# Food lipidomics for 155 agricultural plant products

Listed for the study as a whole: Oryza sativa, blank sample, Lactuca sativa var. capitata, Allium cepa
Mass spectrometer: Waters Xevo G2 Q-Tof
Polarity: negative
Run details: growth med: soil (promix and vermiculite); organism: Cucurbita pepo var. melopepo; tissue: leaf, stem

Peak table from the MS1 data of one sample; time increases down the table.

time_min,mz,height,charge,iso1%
8.84,195.8112,4.7e2,-,-
8.85,219.8467,3.4e2,-,-
8.86,698.4840,2.1e2,-,-
8.86,124.0516,2.9e2,-,-
8.86,696.4875,2.6e2,-,-
8.86,694.4592,5.4e2,-,-
8.86,187.9420,2.3e2,-,-
8.87,696.4702,3.5e2,-,-
8.87,952.5269,3.3e2,-,-
8.87,142.8804,3.0e2,-,-
8.87,257.8204,2.4e2,-,-
8.87,146.9627,2.3e2,-,-
8.88,697.4914,4.0e2,-,-
8.88,791.4258,2.9e2,-,-
8.88,789.4026,2.1e2,-,-
8.89,938.5420,4.3e2,1,58
8.89,951.5398,3.5e2,-,-
8.90,692.4414,4.1e2,-,-
8.90,187.9372,3.6e2,-,-
8.90,136.0489,2.7e2,-,-
8.91,694.4485,4.1e2,-,-
8.91,671.4627,8.5e2,-,-
8.91,691.4303,7.8e2,-,-
8.91,144.8815,5.2e2,-,-
8.91,112.9995,2.4e2,-,-
8.91,150.0633,2.3e2,-,-
8.91,142.8844,2.3e2,-,-
8.92,113.0354,2.1e2,-,-
8.92,632.6592,4.1e2,-,-
8.92,754.4528,2.8e2,-,-
8.92,767.4178,2.6e2,-,-
8.92,698.4960,2.4e2,-,-
8.93,695.4673,7.6e2,-,-
8.93,219.8461,2.2e2,-,-
8.93,485.2823,2.0e2,-,-
8.93,694.4608,6.8e2,-,-
8.93,672.4733,6.5e2,-,-
8.93,123.0579,2.3e2,-,-
8.94,732.4494,5.5e2,-,-
8.94,137.0068,3.1e2,-,-
8.94,197.8059,7.7e2,-,-
8.94,187.9439,2.9e2,-,-
8.94,199.8082,2.5e2,-,-
8.94,106.0403,2.1e2,-,-
8.95,800.5457,2.7e2,-,-
8.95,696.4680,2.4e2,-,-
8.95,692.4262,6.8e2,-,-
8.95,951.5065,3.8e2,-,-
8.95,939.5554,2.6e2,-,-
8.96,673.4916,2.9e2,-,-
8.96,937.5375,8.3e2,-,-
8.96,195.8115,5.8e2,-,-
8.97,952.5246,3.7e2,-,-
8.98,255.8238,3.5e2,-,-
8.98,134.0342,2.2e2,-,-
8.98,754.4177,3.6e2,-,-
8.98,123.0545,3.6e2,-,-
8.98,322.7142,2.9e2,-,-
8.98,221.8403,3.7e2,-,-
8.98,124.0479,2.7e2,-,-
8.99,320.7136,3.1e2,-,-
9.00,144.8778,8.0e2,-,-
9.00,110.0301,4.0e2,-,-
9.00,187.9395,2.9e2,-,-
9.00,756.4531,2.0e2,-,-
9.00,755.4248,2.0e2,-,-
9.01,199.8017,3.4e2,-,-
9.03,938.5515,2.9e2,-,-
9.03,697.4632,4.6e2,-,-
9.03,672.4720,4.4e2,-,-
9.03,106.0389,2.6e2,-,-
9.04,694.4574,3.5e2,-,-
9.04,187.9424,2.4e2,-,-
9.04,754.4282,2.5e2,-,-
9.05,631.6391,2.2e2,-,-
9.05,137.0336,2.2e2,-,-
9.06,124.0517,4.0e2,-,-
9.06,732.4538,2.6e2,-,-
9.06,221.8416,2.4e2,-,-
9.06,320.7084,2.1e2,-,-
9.06,695.4621,6.3e2,-,-
9.06,698.4888,2.2e2,-,-
9.07,139.0026,2.8e2,-,-
9.07,938.5283,4.3e2,1,55
9.07,789.4155,3.2e2,1,34
9.08,144.8781,3.6e2,-,-
9.08,254.8731,2.8e2,-,-
9.08,324.7154,2.0e2,-,-
9.09,106.0440,2.9e2,-,-
9.09,123.0542,4.7e2,-,-
9.09,322.7154,4.1e2,-,-
9.09,162.8875,3.8e2,-,-
9.10,692.4452,4.9e2,-,-
9.10,320.7197,4.4e2,-,-
9.10,216.9070,3.9e2,-,-
9.10,137.0340,2.4e2,-,-
9.11,142.8837,4.2e2,-,-
9.11,148.0463,2.3e2,-,-
9.11,697.4835,3.3e2,-,-
9.12,938.5277,4.9e2,-,-
9.12,789.4173,3.1e2,-,-
9.13,672.4696,7.6e2,-,-
9.13,182.8353,2.9e2,-,-
9.13,136.0490,2.1e2,-,-
9.14,673.4908,3.9e2,-,-
9.14,142.8801,2.7e2,-,-
9.14,671.6773,4.6e2,-,-
9.14,197.8088,4.5e2,-,-
9.14,754.4333,2.7e2,-,-
9.15,430.6362,2.0e2,-,-
9.16,109.0369,7.2e2,-,-
9.16,221.8414,2.7e2,-,-
9.16,157.9332,2.3e2,-,-
9.16,134.0345,2.2e2,-,-
9.16,130.0403,2.1e2,-,-
9.16,976.8215,3.3e2,-,-
9.16,320.7204,2.7e2,-,-
9.16,729.4264,2.4e2,-,-
9.16,695.4650,7.8e2,-,-
9.16,671.6830,4.0e2,-,-
9.16,952.5167,3.1e2,-,-
9.16,199.8039,2.3e2,-,-
9.16,148.0515,2.0e2,-,-
9.17,938.5393,4.0e2,-,-
9.17,939.5539,2.0e2,-,-
9.17,692.4325,3.8e2,-,-
9.17,699.4885,1.9e2,-,-
9.18,829.7071,4.3e2,1,72
9.18,255.8227,2.0e2,-,-
9.18,697.4849,3.6e2,-,-
9.18,672.6759,3.0e2,-,-
9.18,106.0394,2.6e2,-,-
9.19,767.4278,2.6e2,-,-
9.19,937.5352,5.3e2,-,-
9.19,791.4316,2.0e2,-,-
9.19,829.7194,3.5e2,-,-
9.20,322.7191,2.9e2,-,-
9.20,134.0362,2.0e2,-,-
9.21,976.8032,6.4e2,-,-
9.21,674.4838,2.7e2,-,-
9.22,195.8128,5.7e2,-,-
9.22,694.4611,3.7e2,-,-
9.22,146.8820,4.1e2,-,-
9.23,136.0514,2.1e2,-,-
9.23,939.5327,2.1e2,-,-
9.23,692.4394,4.0e2,-,-
9.23,221.8438,3.6e2,-,-
9.23,756.4560,2.9e2,-,-
9.23,282.9185,2.2e2,-,-
9.23,670.4583,6.4e2,-,-
9.23,976.8281,6.4e2,-,-
9.23,697.4937,4.7e2,-,-
9.23,221.8392,2.6e2,-,-
9.24,127.0512,3.2e2,-,-
9.24,146.9624,3.1e2,-,-
9.24,182.8337,2.2e2,-,-
9.24,673.4765,3.3e2,-,-
9.24,199.8065,3.2e2,-,-
9.25,144.8802,4.9e2,-,-
9.25,695.4755,3.7e2,-,-
9.25,952.5143,3.4e2,-,-
9.25,791.4144,2.3e2,-,-
9.25,106.0385,2.2e2,-,-
9.25,322.7152,4.1e2,-,-
9.25,123.0545,3.0e2,-,-
9.26,219.8457,5.8e2,-,-
9.26,195.8061,3.5e2,-,-
9.27,694.4520,2.8e2,-,-
9.27,169.8787,3.2e2,-,-
9.28,197.8102,7.0e2,-,-
9.29,124.0504,3.0e2,-,-
9.29,286.7502,2.0e2,-,-
9.30,696.4750,3.4e2,-,-
9.30,216.9098,2.8e2,-,-
9.30,767.4364,2.6e2,-,-
9.30,187.9421,2.6e2,-,-
9.30,146.9645,2.4e2,-,-
9.30,789.3968,2.3e2,-,-
9.30,199.8079,2.3e2,-,-
9.30,139.0062,2.1e2,-,-
9.31,755.4396,2.1e2,-,-
9.31,195.8093,3.7e2,-,-
9.32,692.4287,3.7e2,-,-
9.32,123.0549,3.1e2,-,-
9.32,124.0568,2.8e2,-,-
9.32,162.8415,2.5e2,-,-
9.32,127.0524,2.2e2,-,-
9.33,938.5494,4.8e2,-,-
9.33,197.8107,3.3e2,-,-
9.33,120.0185,2.1e2,-,-
9.33,696.4521,3.0e2,-,-
9.34,791.4218,2.9e2,-,-
9.35,695.4665,7.4e2,-,-
9.35,685.6903,5.7e2,-,-
9.35,691.4316,7.0e2,-,-
9.35,106.0419,3.0e2,-,-
9.36,142.8824,4.6e2,-,-
9.36,938.5349,4.6e2,-,-
9.36,195.8139,4.4e2,-,-
9.36,134.0365,2.6e2,-,-
